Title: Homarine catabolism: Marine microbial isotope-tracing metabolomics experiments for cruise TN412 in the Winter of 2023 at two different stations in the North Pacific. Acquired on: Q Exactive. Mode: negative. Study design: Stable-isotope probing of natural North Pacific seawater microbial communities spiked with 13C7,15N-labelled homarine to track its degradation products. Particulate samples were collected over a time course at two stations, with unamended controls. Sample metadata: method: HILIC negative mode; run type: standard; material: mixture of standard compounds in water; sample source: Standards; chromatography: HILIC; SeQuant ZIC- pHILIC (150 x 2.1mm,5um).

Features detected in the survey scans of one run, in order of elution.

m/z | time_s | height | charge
123.055 | 697 | 3.3e4 | -
96.008 | 697 | 3.2e4 | -
95.024 | 697 | 3.1e4 | -
78.958 | 698 | 6.3e4 | -
157.011 | 698 | 4.3e4 | -
310.090 | 699 | 1.4e5 | -
258.047 | 700 | 1.2e5 | -
61.027 | 700 | 7.5e4 | -
339.904 | 700 | 4.1e4 | -
226.049 | 700 | 4.1e4 | -
143.555 | 701 | 1.1e5 | -
82.040 | 701 | 3.5e4 | -
316.038 | 702 | 7.9e4 | -
99.008 | 702 | 4.5e4 | -
94.992 | 703 | 4.5e4 | -
61.010 | 707 | 4.6e4 | -
310.898 | 707 | 3.7e4 | -
143.070 | 708 | 6.8e4 | -
61.002 | 709 | 2.0e5 | -
61.017 | 709 | 1.8e5 | -
220.945 | 709 | 4.9e4 | -
61.018 | 710 | 1.3e5 | -
180.958 | 710 | 6.1e4 | -
256.923 | 710 | 3.6e4 | -
65.013 | 711 | 5.6e4 | -
254.924 | 711 | 2.8e4 | -
235.121 | 711 | 2.7e4 | -
169.050 | 713 | 4.3e4 | -
199.170 | 713 | 4.3e4 | -
312.397 | 713 | 3.8e4 | -
230.955 | 713 | 3.6e4 | -
257.948 | 713 | 3.5e4 | -
255.923 | 714 | 5.3e4 | -
311.398 | 714 | 4.3e4 | -
258.944 | 714 | 3.7e4 | -
148.961 | 714 | 1.0e5 | -
145.122 | 714 | 2.7e4 | -
188.064 | 715 | 5.1e4 | -
212.876 | 715 | 2.8e4 | -
111.044 | 716 | 7.4e4 | -
